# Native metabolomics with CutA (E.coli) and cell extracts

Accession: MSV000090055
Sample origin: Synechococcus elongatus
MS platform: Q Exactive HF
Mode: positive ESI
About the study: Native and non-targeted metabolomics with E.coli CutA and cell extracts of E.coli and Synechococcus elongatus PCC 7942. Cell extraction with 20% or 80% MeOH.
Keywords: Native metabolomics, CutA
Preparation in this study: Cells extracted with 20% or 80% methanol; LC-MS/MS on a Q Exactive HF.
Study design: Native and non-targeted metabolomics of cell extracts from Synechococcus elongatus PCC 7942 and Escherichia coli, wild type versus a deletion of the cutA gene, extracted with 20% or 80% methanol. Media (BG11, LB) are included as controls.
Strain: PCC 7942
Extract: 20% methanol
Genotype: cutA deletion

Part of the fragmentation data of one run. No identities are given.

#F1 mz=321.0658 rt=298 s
229.019 100
199.008 44
211.008 19
154.982 18
180.998 11
172.992 8
228.980 6
142.981 4
56.943 4
188.907 4
168.998 4
108.085 3
108.875 3

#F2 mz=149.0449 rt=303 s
91.058 100
149.045 76
93.037 53
73.047 51
121.029 29
75.027 22
131.024 13
87.122 9
121.065 9

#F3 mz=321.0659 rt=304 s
229.019 100
199.008 43
154.981 23
211.008 17
172.992 11
142.983 7
228.979 5
184.063 4
228.217 4
85.934 4
188.999 4
65.085 3

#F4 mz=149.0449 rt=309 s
91.058 100
149.045 73
73.047 47
93.037 38
121.029 35
75.027 31
65.039 13
147.194 12
111.043 10

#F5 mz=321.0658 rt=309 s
229.019 100
199.008 39
154.982 27
211.008 25
172.993 13
220.805 11
180.997 9
228.979 7
142.981 4
202.167 4
168.998 4
63.934 3
258.144 3

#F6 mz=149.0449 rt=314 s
91.058 100
93.037 63
149.045 61
73.047 46
75.027 30
121.029 28
121.065 18
84.062 11

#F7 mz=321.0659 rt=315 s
229.018 100
199.008 45
211.008 22
154.982 22
172.993 14
142.982 9
168.997 7
180.997 6
69.033 4
179.064 4

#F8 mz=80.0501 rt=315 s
80.050 100
53.003 53
53.998 13

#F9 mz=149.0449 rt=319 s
91.058 100
149.045 54
73.047 46
93.037 46
75.027 39
121.029 31
121.039 11
65.039 10
93.054 9
50.043 9
58.932 8

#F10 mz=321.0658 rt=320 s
229.019 100
199.008 48
211.008 20
154.982 17
172.992 12
228.979 6
168.997 5
180.997 5
293.338 4
150.963 4

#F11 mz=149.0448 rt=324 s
91.058 100
149.045 55
93.037 47
73.047 43
75.027 27
121.028 19
138.142 5
65.039 5

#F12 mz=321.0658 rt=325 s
229.019 100
199.008 47
154.982 25
211.008 25
172.992 10
180.997 7
142.982 5
228.979 5
225.273 4
132.941 4
52.081 4

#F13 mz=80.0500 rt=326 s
80.050 100
53.003 63
53.998 13
75.026 4

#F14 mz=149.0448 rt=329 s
91.058 100
149.045 71
93.037 47
73.047 40
75.027 27
121.028 20
121.039 9
80.889 7
76.959 7
93.054 7
84.013 6

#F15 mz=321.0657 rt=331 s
229.018 100
199.008 40
154.982 26
211.007 17
220.798 16
172.992 13
228.978 8
180.996 8
142.982 6
86.114 4

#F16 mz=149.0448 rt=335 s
91.058 100
149.045 66
73.047 51
93.037 43
75.027 29
121.029 27
65.039 11
93.054 7
74.921 7

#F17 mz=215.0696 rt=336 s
215.070 100
74.097 22
197.129 22
97.101 7
116.053 5
179.118 5
143.847 3

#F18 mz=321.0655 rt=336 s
229.018 100
199.008 47
154.982 23
211.009 19
180.997 14
172.992 10
142.982 6
228.979 6
168.998 6
58.969 4
52.024 4
108.099 4

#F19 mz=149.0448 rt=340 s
91.058 100
149.045 63
93.037 51
73.048 37
121.028 33
75.027 21
138.925 9
88.900 9
65.896 8

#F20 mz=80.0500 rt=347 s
80.050 100
53.003 70
53.998 11
52.006 4
51.002 4

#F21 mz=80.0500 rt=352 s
80.050 100
53.003 66
53.998 10
54.043 4

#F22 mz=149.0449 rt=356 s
91.058 100
149.045 62
93.037 49
73.047 44
121.029 33
75.027 32
65.039 15
97.939 11
105.869 10

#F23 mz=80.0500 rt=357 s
80.050 100
53.003 58
53.998 11
65.835 4
54.549 4
62.834 4

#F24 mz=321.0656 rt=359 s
229.019 100
199.008 51
211.007 22
154.982 22
172.992 14
285.124 12
228.979 9
180.997 8
225.909 7
168.999 5
250.099 5
55.979 4

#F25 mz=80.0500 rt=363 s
80.050 100
53.003 64
53.998 11
51.919 5

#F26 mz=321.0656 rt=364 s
229.019 100
199.008 45
154.982 28
211.007 22
220.800 19
180.997 10
172.992 9
303.331 8
228.979 8
168.998 7
64.993 5

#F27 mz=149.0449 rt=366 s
91.058 100
149.045 55
73.047 53
93.037 48
75.027 32
121.029 32
65.039 11
52.948 9

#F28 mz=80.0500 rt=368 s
80.050 100
53.003 58
53.998 15
76.427 4

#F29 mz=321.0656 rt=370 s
229.018 100
199.007 39
154.982 31
211.008 26
142.982 10
180.997 8
172.993 8
228.979 7
74.012 5
61.911 5

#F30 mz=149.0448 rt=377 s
91.058 100
149.045 69
93.037 53
73.047 47
121.028 36
75.027 32
133.014 16
121.039 11
111.862 10

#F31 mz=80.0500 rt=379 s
80.050 100
53.003 62
53.998 11
75.988 3

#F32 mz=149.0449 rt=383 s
91.058 100
149.045 72
93.037 54
73.047 46
121.028 40
75.027 31
121.038 11
62.093 10
88.986 10
51.972 8

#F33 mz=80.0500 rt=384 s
80.050 100
53.003 60
53.998 11
77.436 4
75.303 3

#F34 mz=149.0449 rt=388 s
91.058 100
149.045 69
93.037 48
73.047 39
121.029 31
75.027 28
131.034 10

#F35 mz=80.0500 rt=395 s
80.050 100
53.003 60
53.998 13
66.097 4
64.987 3

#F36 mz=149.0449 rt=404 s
91.058 100
149.045 77
73.047 57
93.037 56
75.027 42
121.029 35
65.039 13

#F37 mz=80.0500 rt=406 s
80.050 100
53.003 67
53.998 14

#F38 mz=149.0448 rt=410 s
91.058 100
93.037 54
149.045 50
73.047 40
121.028 32
75.027 23
122.927 9
90.034 9
57.043 8

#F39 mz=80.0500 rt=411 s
80.050 100
53.003 66
53.998 10
75.804 4
51.143 3
58.219 3

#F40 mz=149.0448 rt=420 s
91.058 100
149.045 57
73.047 55
93.037 46
121.028 39
75.027 24
59.028 10
79.896 9

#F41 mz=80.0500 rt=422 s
80.050 100
53.003 65
53.998 11
66.517 4

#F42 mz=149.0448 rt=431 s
91.058 100
149.045 60
73.047 54
93.037 48
121.028 34
75.027 29
112.000 10

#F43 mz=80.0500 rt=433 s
80.050 100
53.003 62
53.998 10
71.834 3

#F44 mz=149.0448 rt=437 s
91.058 100
149.045 71
93.038 60
73.047 50
75.027 40
121.028 32
65.039 11
50.029 9
67.083 9

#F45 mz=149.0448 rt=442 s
91.058 100
149.045 56
93.037 50
73.047 39
75.027 35
121.028 31
121.039 14
131.024 12

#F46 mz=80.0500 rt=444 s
80.050 100
53.003 65
53.998 10
70.777 4
58.137 3

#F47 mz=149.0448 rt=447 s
91.058 100
149.045 62
93.037 47
73.047 37
121.028 29
75.027 17
65.039 11
59.045 8
93.071 8

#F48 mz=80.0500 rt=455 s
80.050 100
53.003 59
53.998 10
73.711 3

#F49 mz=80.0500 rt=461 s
80.050 100
53.003 67
53.998 10
59.082 3

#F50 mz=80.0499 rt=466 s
80.050 100
53.003 61
53.998 10
50.784 3
74.232 3

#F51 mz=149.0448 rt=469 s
91.058 100
149.045 68
93.037 52
73.047 47
75.027 34
121.029 30

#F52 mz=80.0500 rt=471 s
80.050 100
53.003 67
53.998 11
60.975 3
53.039 3

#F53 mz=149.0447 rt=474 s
91.058 100
149.045 65
73.047 43
93.037 41
121.028 36
75.027 29
93.070 11
116.956 9
126.957 8

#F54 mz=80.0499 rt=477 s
80.050 100
53.003 70
53.998 11
55.741 3

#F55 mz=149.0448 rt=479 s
91.058 100
149.045 74
93.037 56
73.047 48
121.029 36
75.027 24
50.027 10

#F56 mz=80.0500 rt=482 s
80.050 100
53.003 69
53.998 12
72.409 3

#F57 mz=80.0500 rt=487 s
80.050 100
53.003 74
53.998 12
70.952 3

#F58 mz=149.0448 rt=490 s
91.058 100
149.045 77
73.047 55
93.037 45
121.028 31
75.027 26
111.043 13
91.953 11

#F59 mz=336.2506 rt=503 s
336.251 100
191.106 12
303.318 5
122.963 5
231.162 4
117.911 4
65.034 4

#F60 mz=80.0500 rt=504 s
80.050 100
53.003 79
53.998 14
57.491 4
60.679 3

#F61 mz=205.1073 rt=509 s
171.014 100
155.019 25
197.066 19
153.003 13
137.009 3
181.071 2
179.056 2

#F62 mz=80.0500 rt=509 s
80.050 100
53.003 68
53.998 13
53.039 4
50.918 3

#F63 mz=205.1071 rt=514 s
171.014 100
155.019 23
197.066 18
153.003 15
179.055 3
121.101 2

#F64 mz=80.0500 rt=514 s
80.050 100
53.003 59
53.998 12
76.027 3
78.009 3

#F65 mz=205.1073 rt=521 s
171.014 100
155.019 27
197.066 21
153.004 12
137.009 3
179.056 2

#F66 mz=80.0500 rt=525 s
80.050 100
53.003 66
53.998 12
73.851 3
54.555 3
56.675 3

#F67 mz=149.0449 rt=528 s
91.058 100
149.045 65
93.037 47
73.047 39
75.027 35
121.029 33
81.107 10
90.921 10

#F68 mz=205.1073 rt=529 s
171.014 100
155.019 25
197.066 17
153.003 12
137.009 3
179.056 3

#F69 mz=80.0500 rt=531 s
80.050 100
53.003 67
53.998 11
54.437 3

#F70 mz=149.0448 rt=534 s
91.058 100
121.029 74
149.045 60
93.037 42
73.047 40
75.027 39
65.039 16
121.039 13
141.942 11
93.070 10
58.089 10
75.931 10

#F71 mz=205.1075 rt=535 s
171.014 100
155.019 22
197.066 21
153.004 16
179.055 3

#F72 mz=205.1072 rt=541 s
171.014 100
155.019 22
197.066 18
153.003 13

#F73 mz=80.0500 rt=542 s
80.050 100
53.003 67
53.998 12
72.785 3
50.484 2

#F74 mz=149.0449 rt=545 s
91.058 100
121.029 83
149.044 75
93.037 54
73.047 46
65.039 32
75.026 22
121.039 14
50.933 8
